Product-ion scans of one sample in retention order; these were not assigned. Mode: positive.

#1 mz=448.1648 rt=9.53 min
# Peak m/z, Height
261.0071, 999
199.0246, 384
227.0193, 250
211.9966, 196
188.1641, 144
245.9841, 143
262.0097, 128
263.0035, 92
448.1639, 75
376.2610, 74
86.0970, 72
213.0037, 64
214.0108, 44
228.0233, 44

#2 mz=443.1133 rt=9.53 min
# Peak m/z, Height
261.0071, 999
195.1134, 314
199.0241, 299
227.0192, 185
211.9960, 169
245.9845, 146
262.0101, 79
263.0045, 70
167.1178, 55
213.0038, 49

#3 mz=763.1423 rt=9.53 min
# Peak m/z, Height
763.1413, 999
503.1422, 913
376.2595, 828
261.0070, 634
504.1444, 309
475.1465, 301
317.0529, 272
485.1313, 267
387.2448, 223
227.0190, 214
199.0241, 202
181.0854, 131
398.2414, 131
377.2654, 125
393.2850, 107
387.7434, 104
505.1426, 103
262.0110, 101

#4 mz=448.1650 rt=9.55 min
# Peak m/z, Height
261.0073, 999
199.0248, 351
227.0196, 226
211.9960, 192
245.9841, 149
188.1643, 105
262.0099, 100
263.0033, 85
376.2598, 62
213.0020, 52
214.0107, 47

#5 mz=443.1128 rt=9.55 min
# Peak m/z, Height
261.0074, 999
195.1129, 319
199.0241, 250
227.0197, 219
262.0092, 118
211.9960, 109
245.9839, 88
167.1185, 81
213.0029, 68
263.0040, 64
395.1080, 50
217.1142, 46
196.1152, 43

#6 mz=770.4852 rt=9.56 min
# Peak m/z, Height
398.2413, 999
376.2592, 356
399.2445, 190
393.2864, 159
377.2627, 103
395.2332, 83
582.8593, 80
583.3622, 66
394.2891, 59
404.2368, 58
395.7343, 43

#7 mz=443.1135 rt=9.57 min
# Peak m/z, Height
261.0070, 999
195.1129, 370
199.0245, 369
211.9963, 207
227.0192, 172
245.9838, 161
262.0108, 111
167.1177, 87
213.0023, 66
263.0045, 62
171.0303, 40

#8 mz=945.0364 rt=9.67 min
# Peak m/z, Height
425.0181, 999
379.0126, 688
473.0212, 408
215.0195, 349
426.0214, 201
407.0076, 175
380.0156, 124
427.0152, 112
474.0260, 76
381.0105, 71
475.0179, 66
363.9899, 48
455.0114, 43
408.0105, 42

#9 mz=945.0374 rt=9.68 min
# Peak m/z, Height
425.0178, 999
379.0125, 662
473.0209, 395
215.0194, 335
426.0209, 184
407.0078, 174
380.0154, 113
427.0157, 108
474.0244, 88
381.0108, 68
475.0178, 60
363.9895, 49
455.0110, 43

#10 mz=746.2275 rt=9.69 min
# Peak m/z, Height
244.2147, 999
379.0124, 516
425.0179, 500
157.1462, 406
215.0195, 230
227.2118, 180
473.0214, 170
245.2182, 158
426.0207, 122
380.0153, 111
363.9895, 97
427.0159, 95
471.1163, 87
274.2118, 79
453.1588, 78
486.1377, 71
381.0089, 63
407.0070, 59

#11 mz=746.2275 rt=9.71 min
# Peak m/z, Height
244.2144, 999
425.0196, 567
379.0125, 501
157.1465, 401
215.0197, 271
227.2122, 220
473.0219, 173
363.9905, 150
380.0154, 149
427.0150, 124
407.0081, 107
426.0211, 105
245.2176, 100
274.2133, 95
381.0093, 88
471.1170, 88
486.1396, 86
453.1647, 84

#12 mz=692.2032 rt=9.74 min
# Peak m/z, Height
692.2034, 999
181.0856, 479
144.0806, 407
363.0406, 357
531.1200, 274
549.1302, 167
232.0963, 144
300.0298, 108
521.1354, 74
532.1248, 69
182.0883, 59
474.1406, 58
364.0441, 56
550.1343, 49
145.0844, 44

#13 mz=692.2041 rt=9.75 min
# Peak m/z, Height
692.2012, 999
181.0857, 442
144.0806, 345
363.0401, 311
531.1176, 266
549.1298, 158
232.0959, 116
300.0293, 114
532.1218, 79
521.1342, 69
364.0430, 68
474.1381, 53
550.1296, 40
145.0854, 36
182.0896, 32

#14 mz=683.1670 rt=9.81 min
# Peak m/z, Height
181.0858, 999
683.1661, 928
483.0616, 387
232.0969, 195
420.0514, 164
182.0891, 104
484.0650, 89
651.1390, 64
485.0583, 55
215.0199, 48

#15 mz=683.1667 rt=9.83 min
# Peak m/z, Height
181.0857, 999
683.1642, 930
483.0611, 313
232.0969, 221
420.0500, 153
484.0639, 91
182.0894, 80
651.1389, 79
215.0196, 61
485.0601, 55

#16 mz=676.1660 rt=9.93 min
# Peak m/z, Height
289.9793, 999
290.9817, 144
291.9758, 132

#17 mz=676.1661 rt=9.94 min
# Peak m/z, Height
289.9792, 999
290.9820, 141
291.9754, 128

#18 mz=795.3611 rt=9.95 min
# Peak m/z, Height
409.1745, 999
410.1779, 189
795.3605, 125

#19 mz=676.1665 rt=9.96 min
# Peak m/z, Height
289.9793, 999
290.9820, 130
291.9757, 127

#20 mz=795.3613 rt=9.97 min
# Peak m/z, Height
409.1746, 999
410.1783, 182
795.3608, 129

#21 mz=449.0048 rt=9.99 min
# Peak m/z, Height
215.0194, 999
368.9748, 319
181.0325, 244
430.9922, 208
207.0117, 109
400.9997, 97
216.0227, 94
167.0157, 87
169.0316, 55
168.0233, 55
139.0217, 54

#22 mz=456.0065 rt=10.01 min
# Peak m/z, Height
456.0065, 999
409.9995, 127
425.9605, 104
393.9834, 87
408.0026, 68
437.9934, 63
374.0145, 60
167.0585, 52

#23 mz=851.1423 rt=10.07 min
# Peak m/z, Height
851.1393, 999
517.1030, 676
532.1277, 540
437.1933, 188
499.1468, 172
518.1050, 158
533.1286, 138
519.0993, 81
534.1226, 72
438.1984, 36
500.1500, 33

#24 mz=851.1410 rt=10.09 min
# Peak m/z, Height
851.1396, 999
517.1034, 593
532.1264, 515
499.1462, 165
533.1296, 163
518.1058, 148
437.1930, 131
519.1010, 80
534.1248, 74
438.1980, 45
500.1490, 43

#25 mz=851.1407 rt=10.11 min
# Peak m/z, Height
851.1394, 999
517.1038, 636
532.1264, 509
437.1926, 222
499.1472, 167
518.1067, 154
533.1302, 139
519.1003, 92
534.1251, 52
438.1981, 52
500.1483, 48

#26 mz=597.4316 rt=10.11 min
# Peak m/z, Height
310.2099, 999
223.1412, 353
179.1280, 196
311.2136, 175
309.2036, 160
211.1174, 120
95.0338, 90
108.0420, 67
280.2117, 65
122.0568, 64
150.0888, 44

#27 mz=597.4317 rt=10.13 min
# Peak m/z, Height
310.2099, 999
223.1417, 339
309.2045, 253
179.1279, 226
311.2136, 149
95.0336, 140
211.1179, 114
108.0416, 65
280.2122, 63
224.1445, 41

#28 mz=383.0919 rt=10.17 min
# Peak m/z, Height
383.0916, 999
321.0722, 311
303.1156, 201
353.0450, 165
320.0639, 104
335.0889, 92
269.1295, 84
322.0767, 79
336.0949, 74
302.1075, 52
319.0582, 49
287.0860, 44
304.1184, 43
270.1335, 41
354.0483, 33
288.0928, 29
303.0625, 27
368.0695, 26

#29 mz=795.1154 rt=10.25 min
# Peak m/z, Height
276.9477, 999
795.1119, 269
278.9438, 130
277.9498, 84
504.9760, 50
410.9858, 45
291.1461, 42

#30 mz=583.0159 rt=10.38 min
# Peak m/z, Height
240.0144, 999
541.0042, 304
583.0143, 257
254.0304, 191
282.0250, 116
241.0178, 107
542.0075, 80
242.0110, 59
543.0003, 48
165.0004, 46
446.9975, 43
221.0499, 42
310.2100, 42

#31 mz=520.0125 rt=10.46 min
# Peak m/z, Height
261.0072, 999
199.0246, 261
227.0193, 197
263.0032, 141
262.0099, 130
211.9955, 124
245.9836, 102
471.0053, 98
409.9774, 94
213.0022, 55
425.0004, 46
214.0102, 42
452.9955, 41

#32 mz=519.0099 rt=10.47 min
# Peak m/z, Height
261.0073, 999
199.0246, 301
227.0196, 241
211.9957, 142
245.9839, 120
409.9774, 111
262.0102, 105
471.0058, 99
263.0037, 88
213.0033, 48

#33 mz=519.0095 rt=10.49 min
# Peak m/z, Height
261.0070, 999
199.0246, 303
227.0195, 251
211.9960, 149
245.9839, 121
262.0098, 118
409.9776, 115
471.0052, 95
263.0032, 86
213.0032, 54
378.0051, 45

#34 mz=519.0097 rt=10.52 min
# Peak m/z, Height
261.0068, 999
199.0243, 294
227.0192, 237
211.9958, 135
262.0100, 116
409.9768, 114
245.9834, 111
471.0055, 102
263.0030, 86
213.0029, 53

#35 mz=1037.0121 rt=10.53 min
# Peak m/z, Height
261.0070, 999
262.0097, 117
519.0090, 109
471.0056, 96
263.0035, 93
425.0002, 41

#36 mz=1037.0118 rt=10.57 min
# Peak m/z, Height
261.0069, 999
262.0100, 105
519.0085, 105
471.0055, 97
263.0031, 89
424.9999, 40

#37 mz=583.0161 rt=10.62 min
# Peak m/z, Height
240.0147, 999
583.0139, 837
541.0042, 598
254.0302, 383
282.0253, 228
448.0054, 206
543.0009, 150
293.2184, 146
356.0083, 120
542.0077, 105
241.0185, 95
221.0495, 94
495.0016, 83
446.9973, 80
479.9773, 72
432.9806, 67
449.0075, 60
415.0254, 59

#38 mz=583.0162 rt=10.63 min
# Peak m/z, Height
240.0143, 999
583.0151, 866
541.0040, 524
254.0301, 341
448.0034, 239
282.0252, 207
542.0049, 127
241.0171, 111
356.0078, 111
543.0016, 109
432.9791, 101
479.9767, 86
449.0075, 82
446.9963, 80
293.2194, 71
494.9990, 66
221.0498, 63
310.0041, 58

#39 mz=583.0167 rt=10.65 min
# Peak m/z, Height
240.0146, 999
583.0143, 594
541.0040, 404
254.0306, 321
448.0043, 268
282.0245, 205
241.0168, 102
449.0098, 100
479.9760, 97
542.0057, 89
221.0493, 87
543.0018, 85
494.9987, 83
432.9809, 68
356.0073, 65
165.0000, 63
242.0117, 56
446.9973, 55

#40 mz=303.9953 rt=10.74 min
# Peak m/z, Height
303.9950, 999
256.9996, 414
241.9761, 310
223.0117, 184
211.0112, 109
255.9915, 82
258.0027, 70
210.0034, 64
240.9674, 58
207.9891, 54
224.0180, 51
208.9960, 48
258.9951, 46
179.9936, 44
273.9480, 43
242.9788, 37
243.9712, 35
288.9722, 31

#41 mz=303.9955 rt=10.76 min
# Peak m/z, Height
303.9953, 999
256.9998, 552
241.9762, 449
223.0119, 290
211.0121, 158
255.9921, 94
224.0183, 88
240.9684, 87
210.0041, 81
207.9884, 77
208.9963, 71
258.0016, 63
242.9800, 58
288.9711, 50
179.9936, 49
258.9964, 49
243.9732, 46
273.9489, 33

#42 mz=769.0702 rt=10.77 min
# Peak m/z, Height
261.0074, 999
769.0688, 747
509.0708, 498
463.0646, 436
227.0197, 378
199.0243, 293
510.0719, 133
211.9970, 117
464.0676, 115
262.0103, 108
511.0710, 101
263.0038, 94
414.2343, 94
245.9843, 82
465.0631, 54

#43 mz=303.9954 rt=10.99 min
# Peak m/z, Height
303.9954, 999
256.9992, 592
241.9762, 463
240.9684, 348
255.9922, 291
208.9967, 174
207.9884, 139
258.0010, 122
181.0011, 83
239.9598, 83
242.9783, 75
179.9935, 74
210.0032, 72
258.9976, 65
243.9721, 47
223.0126, 47
224.0192, 37
176.0163, 32

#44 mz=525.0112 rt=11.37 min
# Peak m/z, Height
240.0149, 999
482.9992, 529
525.0101, 259
254.0302, 161
484.0019, 111
484.9958, 95
241.0176, 94
298.0021, 83

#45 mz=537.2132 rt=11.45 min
# Peak m/z, Height
119.0489, 999
302.9874, 264
383.1478, 133
265.1056, 98
120.0527, 67
401.1578, 57
287.9644, 54
91.0544, 53
303.9891, 52

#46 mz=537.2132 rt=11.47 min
# Peak m/z, Height
119.0492, 999
302.9878, 734
303.9908, 121
304.9862, 107
383.1500, 87
265.1060, 72
287.9633, 61
120.0519, 59
91.0551, 53
111.0435, 42

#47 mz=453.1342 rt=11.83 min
# Peak m/z, Height
193.1331, 999
261.0069, 911
199.0243, 271
227.0188, 187
164.1065, 146
194.1364, 137
211.9961, 133
245.9827, 115
262.0087, 100
263.0032, 64
213.0008, 62
205.1334, 55

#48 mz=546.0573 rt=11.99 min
# Peak m/z, Height
261.0069, 999
199.0245, 331
227.0196, 273
211.9953, 145
262.0101, 141
245.9834, 81
263.0037, 72
213.0032, 67
214.0106, 45

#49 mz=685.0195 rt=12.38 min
# Peak m/z, Height
261.0070, 999
199.0244, 207
227.0188, 181
262.0096, 128
263.0036, 96
211.9959, 54
245.9836, 50

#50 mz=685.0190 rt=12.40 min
# Peak m/z, Height
261.0071, 999
199.0244, 194
227.0194, 179
262.0098, 117
263.0036, 107
245.9825, 51
211.9956, 48

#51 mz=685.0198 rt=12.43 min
# Peak m/z, Height
261.0072, 999
227.0196, 191
199.0238, 185
262.0104, 116
263.0041, 99
245.9825, 57
211.9953, 46

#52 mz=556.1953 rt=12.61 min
# Peak m/z, Height
296.1946, 999
556.1939, 601
223.1417, 506
179.1280, 309
282.9899, 232
95.0343, 194
108.0418, 161
266.1976, 142
122.0571, 114
297.1981, 110
110.0577, 103
211.1169, 96
261.0083, 88
150.0887, 75
227.0202, 60
199.0240, 56
224.1465, 42

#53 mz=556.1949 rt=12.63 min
# Peak m/z, Height
296.1945, 999
556.1946, 649
223.1414, 539
282.9888, 300
179.1278, 279
95.0342, 187
266.1960, 155
108.0420, 147
297.1976, 129
122.0574, 121
261.0068, 117
211.1176, 109
110.0573, 103
199.0243, 64
150.0882, 57
227.0199, 56
224.1448, 40

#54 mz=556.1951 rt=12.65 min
# Peak m/z, Height
296.1942, 999
223.1416, 661
556.1939, 621
179.1278, 349
95.0340, 285
282.9887, 258
108.0417, 215
211.1181, 165
266.1965, 161
122.0573, 144
261.0070, 127
297.1981, 126
110.0573, 114
199.0245, 96
150.0895, 86
227.0197, 86
224.1441, 76
194.1146, 58

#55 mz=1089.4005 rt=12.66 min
# Peak m/z, Height
296.1943, 999
556.1937, 745
282.9890, 328
266.1964, 225
557.1969, 167
297.1984, 138
179.1273, 129
558.1918, 104
211.1179, 99
223.1420, 91
1089.3993, 40

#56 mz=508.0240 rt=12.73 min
# Peak m/z, Height
261.0070, 999
199.0248, 261
227.0188, 199
211.9960, 146
262.0100, 132
245.9830, 102
353.3050, 88
263.0034, 66
213.0026, 51
410.9841, 40

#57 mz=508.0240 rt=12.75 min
# Peak m/z, Height
261.0071, 999
199.0246, 280
227.0193, 260
211.9954, 154
263.0038, 109
380.9380, 109
262.0104, 108
245.9836, 107
410.9842, 98
353.3050, 52
171.0299, 41

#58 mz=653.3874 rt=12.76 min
# Peak m/z, Height
653.3871, 999
181.0266, 68
313.1196, 62
83.0489, 45
369.1810, 39

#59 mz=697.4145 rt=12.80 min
# Peak m/z, Height
697.4125, 999
166.0861, 152
348.2538, 115
120.0801, 67
328.0133, 48

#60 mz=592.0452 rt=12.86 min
# Peak m/z, Height
261.0069, 999
199.0242, 240
227.0191, 228
262.0097, 124
211.9957, 92
263.0031, 88
245.9829, 86

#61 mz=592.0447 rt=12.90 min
# Peak m/z, Height
261.0070, 999
199.0247, 248
227.0195, 228
262.0101, 143
263.0036, 98
211.9963, 90
245.9843, 82
213.0030, 47

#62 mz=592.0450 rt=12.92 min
# Peak m/z, Height
261.0072, 999
199.0249, 231
227.0187, 203
262.0099, 116
263.0039, 101
245.9845, 99
211.9967, 86
213.0023, 40

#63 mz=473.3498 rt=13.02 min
# Peak m/z, Height
322.2262, 999
322.7283, 370
112.0279, 256
223.0499, 219
131.0014, 204
473.3477, 179
217.1280, 174
359.2111, 152
267.1636, 148
285.1741, 99
303.1836, 93
323.2288, 93
377.2213, 56
331.2324, 54
95.0853, 42
285.2421, 40

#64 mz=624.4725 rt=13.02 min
# Peak m/z, Height
322.2269, 999
325.2355, 571
473.3489, 474
322.7287, 354
217.1273, 285
473.8506, 285
324.2258, 103
474.3526, 93
323.2303, 81
359.2112, 78
622.0302, 73
326.2396, 58
323.2549, 51

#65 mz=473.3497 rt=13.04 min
# Peak m/z, Height
322.2262, 999
322.7284, 326
112.0276, 254
223.0486, 201
131.0006, 191
473.3484, 190
217.1269, 161
359.2104, 148
267.1630, 144
285.1735, 105
323.2284, 78
303.1841, 75

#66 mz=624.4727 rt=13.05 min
# Peak m/z, Height
322.2261, 999
325.2350, 850
473.3480, 551
322.7272, 352
217.1274, 342
473.8512, 301
622.0290, 212
324.2253, 212
321.2393, 175
474.3506, 126
323.2273, 120
323.2544, 99
326.2380, 98
359.2124, 88
226.1323, 50
211.2055, 49
207.1595, 44
285.2419, 43

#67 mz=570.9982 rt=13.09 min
# Peak m/z, Height
240.0153, 999
528.9866, 420
570.9973, 364
254.0297, 182
241.0177, 120
529.9909, 115
282.0258, 113
242.0120, 93
530.9830, 89
328.9660, 66
343.9899, 56
498.9395, 55
296.1939, 41

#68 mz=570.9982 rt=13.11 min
# Peak m/z, Height
240.0148, 999
528.9863, 395
570.9973, 351
254.0308, 187
529.9894, 115
530.9847, 101
241.0173, 93
282.0258, 81
480.9838, 67
242.0102, 65
328.9681, 49
513.9696, 45
498.9395, 42

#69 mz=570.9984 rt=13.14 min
# Peak m/z, Height
240.0143, 999
528.9867, 423
570.9960, 298
254.0293, 233
529.9910, 130
241.0172, 119
530.9838, 106
328.9680, 88
282.0254, 85
343.9904, 75
242.0109, 70
221.0504, 66
164.9996, 46

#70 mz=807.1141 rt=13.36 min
# Peak m/z, Height
807.1139, 999
789.1030, 141
699.0906, 105
695.1110, 83
790.1057, 70
667.1152, 58
700.0979, 42

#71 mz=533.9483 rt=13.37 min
# Peak m/z, Height
471.9297, 999
533.9482, 526
405.9704, 325
486.9528, 264
472.9331, 200
473.9261, 188
487.9578, 164
456.9066, 105
488.9554, 94
437.9428, 73
406.9724, 72
438.9503, 60
453.9761, 59
423.9276, 58
439.9562, 56
424.9306, 42

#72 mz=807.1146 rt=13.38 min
# Peak m/z, Height
807.1130, 999
789.1059, 119
699.0886, 114
695.1133, 88
791.1007, 46
790.1038, 44
696.1156, 39
700.0912, 39
667.1164, 37
727.0858, 35
701.0883, 29

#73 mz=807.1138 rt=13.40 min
# Peak m/z, Height
807.1133, 999
699.0910, 123
789.1022, 123
695.1133, 88
790.1051, 62
791.1021, 51
700.0925, 42
667.1152, 41
696.1151, 41
701.0850, 40
761.1100, 32
727.0855, 28
714.1142, 26
697.1097, 25
181.0862, 14
118.9976, 12

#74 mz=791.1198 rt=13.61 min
# Peak m/z, Height
791.1193, 999
773.1091, 98
711.0910, 65
743.0604, 49
774.1118, 49

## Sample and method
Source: Burkholderia
Instrument: impact
Preparation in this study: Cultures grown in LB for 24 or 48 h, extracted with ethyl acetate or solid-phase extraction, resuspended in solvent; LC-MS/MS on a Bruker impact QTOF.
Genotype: hmgA variant
Strain: Burkholderia cenocepacia K56-2
Medium: LB
Extract: ethyl acetate
Project: Burkholderia trimethoprim LB
Keywords: Burkholderia, Trimethoprim
MassIVE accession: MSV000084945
